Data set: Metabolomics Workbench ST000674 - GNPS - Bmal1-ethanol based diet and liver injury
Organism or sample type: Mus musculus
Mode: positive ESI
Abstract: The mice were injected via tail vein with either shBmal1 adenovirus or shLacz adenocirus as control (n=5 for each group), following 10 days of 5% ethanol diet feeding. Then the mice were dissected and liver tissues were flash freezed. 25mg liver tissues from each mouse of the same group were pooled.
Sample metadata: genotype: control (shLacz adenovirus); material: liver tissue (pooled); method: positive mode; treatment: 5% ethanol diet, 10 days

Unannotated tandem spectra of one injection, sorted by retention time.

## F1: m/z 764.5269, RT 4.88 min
#m/z	I(rel)
311.259	0.89
339.290	1.00
573.492	0.03
574.489	0.06
575.497	0.20
616.175	0.03
617.179	0.21
623.505	0.24
729.502	0.10
747.517	0.35
764.518	0.96

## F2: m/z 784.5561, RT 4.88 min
#m/z	I(rel)
184.073	0.04
311.258	0.13
337.275	0.20
339.293	0.02
513.306	0.03
573.489	0.37
591.499	0.14
599.505	0.02
625.520	0.03
643.530	0.10
749.530	0.01
766.532	0.03
784.559	1.00

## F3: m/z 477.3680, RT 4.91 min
#m/z	I(rel)
59.065	0.28
185.047	0.01
279.121	0.04
335.185	0.09
361.091	0.02
361.106	0.01
381.311	0.01
399.356	0.09
417.147	0.09
417.163	0.05
432.354	0.02
477.366	1.00

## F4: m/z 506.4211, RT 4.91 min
#m/z	I(rel)
88.073	0.03
88.114	0.79
131.085	0.03
219.095	0.04
377.217	0.04
399.118	0.03
418.368	0.12
428.360	0.04
446.337	0.11
446.348	0.11
446.384	0.06
465.373	0.10
471.210	0.09
488.414	0.09
489.218	0.06
506.415	1.00

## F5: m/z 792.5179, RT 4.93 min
#m/z	I(rel)
184.074	0.09
375.253	0.01
377.276	0.01
391.286	0.01
493.386	0.02
609.449	0.05
616.177	0.01
617.175	0.01
617.202	0.02
651.499	0.02
651.532	0.03
662.465	0.01
733.441	0.12
758.563	0.03
774.456	0.01
774.540	0.01
774.565	0.03
792.510	1.00

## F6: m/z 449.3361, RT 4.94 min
#m/z	I(rel)
59.064	0.66
135.078	0.02
413.295	0.05
449.341	1.00

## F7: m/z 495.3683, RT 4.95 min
#m/z	I(rel)
99.044	0.05
125.062	0.06
125.073	0.04
135.115	0.04
153.057	0.19
163.110	0.05
189.164	0.07
328.265	0.14
351.315	0.07
391.358	0.17
413.266	0.49
419.332	0.08
419.353	0.45
421.365	0.05
435.356	0.17
435.392	0.16
436.335	0.11
495.368	1.00

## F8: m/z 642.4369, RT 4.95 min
#m/z	I(rel)
105.071	0.11
385.292	0.07
505.349	0.06
625.407	1.00
642.435	0.52

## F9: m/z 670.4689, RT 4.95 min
#m/z	I(rel)
105.072	0.03
119.088	0.04
129.055	0.02
133.104	0.01
157.102	0.01
311.264	0.01
385.299	0.04
387.177	0.01
505.354	0.03
519.360	0.02
607.472	0.01
625.315	0.02
625.369	0.01
625.407	0.17
635.475	0.02
653.446	0.06
653.479	0.04
670.464	1.00

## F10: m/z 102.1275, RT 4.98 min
#m/z	I(rel)
58.069	0.07
60.049	0.77
60.085	0.14
74.098	0.06
102.130	1.00

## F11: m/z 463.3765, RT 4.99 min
#m/z	I(rel)
97.106	0.07
125.070	0.06
137.061	0.15
151.072	0.06
166.088	0.16
167.070	0.10
177.091	0.33
179.070	0.15
337.350	0.06
399.358	0.33
403.301	0.10
403.373	0.38
405.360	0.13
417.383	0.14
427.370	0.07
428.352	0.38
445.357	0.57
445.374	1.00

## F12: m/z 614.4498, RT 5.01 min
#m/z	I(rel)
103.037	0.02
279.140	0.02
281.023	0.02
429.229	0.03
429.238	0.03
495.154	0.02
496.150	0.03
555.150	0.04
555.178	0.13
555.194	0.03
555.353	0.02
555.386	0.05
579.196	0.04
579.466	0.02
596.465	0.06
597.383	0.02
597.413	0.06
614.452	1.00

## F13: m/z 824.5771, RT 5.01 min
#m/z	I(rel)
184.073	0.10
341.294	0.01
624.495	0.01
641.517	0.04
665.521	0.01
683.506	0.01
683.525	0.01
765.439	0.01
765.500	0.06
806.568	0.24
824.572	1.00

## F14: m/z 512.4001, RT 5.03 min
#m/z	I(rel)
89.060	0.22
133.087	0.20
177.111	0.22
327.202	0.82
335.326	0.16
373.344	0.21
375.313	0.18
375.336	0.23
381.345	0.17
389.336	0.23
391.351	0.17
407.347	0.23
407.365	0.29
421.357	0.47
435.354	1.00
449.365	0.27
452.337	0.18
495.386	0.45

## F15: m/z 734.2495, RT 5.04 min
#m/z	I(rel)
521.143	0.06
594.164	0.08
616.175	1.00
638.155	0.47
674.229	0.14
734.252	0.04

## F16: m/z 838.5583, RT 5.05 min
#m/z	I(rel)
339.290	1.00
385.275	0.67
649.516	0.04
785.514	0.05
803.521	0.14
821.529	0.31
838.553	0.53

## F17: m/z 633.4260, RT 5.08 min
#m/z	I(rel)
498.153	0.19
525.176	0.02
555.148	0.04
556.137	0.06
557.169	0.08
560.148	0.07
571.178	0.32
615.139	0.04
615.171	0.06
615.483	0.03
616.173	0.79
618.160	0.03
618.184	0.03
633.430	1.00

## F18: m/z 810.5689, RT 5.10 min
#m/z	I(rel)
184.073	0.05
339.290	0.06
599.502	0.09
617.516	0.09
623.502	0.14
624.507	0.19
625.510	1.00

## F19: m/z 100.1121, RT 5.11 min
#m/z	I(rel)
53.040	0.04
55.058	1.00
58.070	0.04
83.088	0.61
100.114	0.68

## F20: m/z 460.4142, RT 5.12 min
#m/z	I(rel)
109.102	0.11
121.099	0.10
143.107	0.12
147.118	0.15
149.132	0.09
159.116	0.11
161.132	0.10
187.146	0.11
189.164	0.08
203.177	0.09
231.176	0.08
245.194	0.08
257.227	0.08
301.255	0.09
407.371	0.12
425.377	0.75
443.387	0.28
460.421	1.00

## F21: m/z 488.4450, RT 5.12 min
#m/z	I(rel)
57.079	0.05
127.112	0.11
135.116	0.03
147.019	0.03
165.092	0.09
313.271	0.05
327.254	1.00
341.285	0.05
407.385	0.03
418.161	0.25
471.329	0.10
488.442	0.66

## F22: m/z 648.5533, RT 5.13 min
#m/z	I(rel)
159.117	0.03
319.241	0.04
337.251	0.16
355.263	0.91
373.273	0.84
391.283	1.00
613.510	0.05
631.529	0.11
648.552	0.41

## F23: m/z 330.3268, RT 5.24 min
#m/z	I(rel)
91.056	0.39
121.100	0.04
135.116	0.05
149.022	0.70
149.137	0.04
164.151	0.04
205.087	0.25
239.070	0.07
247.241	0.07
248.247	0.05
249.251	0.18
266.257	0.07
267.259	0.20
312.296	0.06
313.143	0.59
313.238	0.06
313.300	1.00
330.329	0.26

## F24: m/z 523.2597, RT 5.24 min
#m/z	I(rel)
91.061	0.01
107.051	0.07
115.053	0.02
117.072	0.01
121.066	0.01
129.072	0.01
131.048	0.02
131.086	0.07
133.066	0.02
141.069	0.04
144.058	0.04
145.064	0.02
159.021	0.11
159.079	0.39
215.080	0.07
253.119	0.05
355.144	0.01
523.259	1.00

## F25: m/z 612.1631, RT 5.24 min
#m/z	I(rel)
207.033	0.14
223.063	0.27
267.006	0.07
281.051	1.00
297.083	0.59
299.067	0.08
355.070	0.84
371.104	0.05
373.081	0.08
487.052	0.04
595.132	0.24
612.164	0.77

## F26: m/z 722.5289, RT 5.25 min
#m/z	I(rel)
102.128	0.02
184.072	0.12
308.244	0.02
336.245	0.02
337.247	0.02
354.251	0.02
373.260	0.02
429.288	0.03
447.302	0.02
464.307	0.02
465.312	0.02
529.521	0.02
549.488	0.03
550.490	0.03
581.462	0.03
617.161	0.02
705.554	0.13
722.531	1.00

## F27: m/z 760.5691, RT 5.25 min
#m/z	I(rel)
184.074	0.20
285.243	0.01
311.259	0.04
313.274	0.07
339.290	0.01
487.287	0.01
549.488	0.17
567.496	0.02
575.504	0.23
601.523	0.02
619.471	0.11
742.543	0.02
760.578	1.00

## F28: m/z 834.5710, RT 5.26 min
#m/z	I(rel)
293.226	0.06
311.237	0.11
313.274	0.58
385.273	0.12
489.305	0.08
561.305	0.06
623.501	0.06
641.515	0.21
649.519	0.63
817.543	0.02
834.564	1.00

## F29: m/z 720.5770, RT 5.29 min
#m/z	I(rel)
184.073	0.13
287.201	0.05
307.241	0.17
317.225	0.03
325.253	0.18
335.238	0.25
343.263	0.05
353.249	0.29
371.257	0.19
427.286	0.19
445.297	0.25
463.305	0.58
540.496	0.08
558.510	0.21
621.345	0.48
685.532	0.04
703.551	1.00
720.573	0.97

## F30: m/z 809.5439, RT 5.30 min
#m/z	I(rel)
623.502	0.17
624.508	1.00
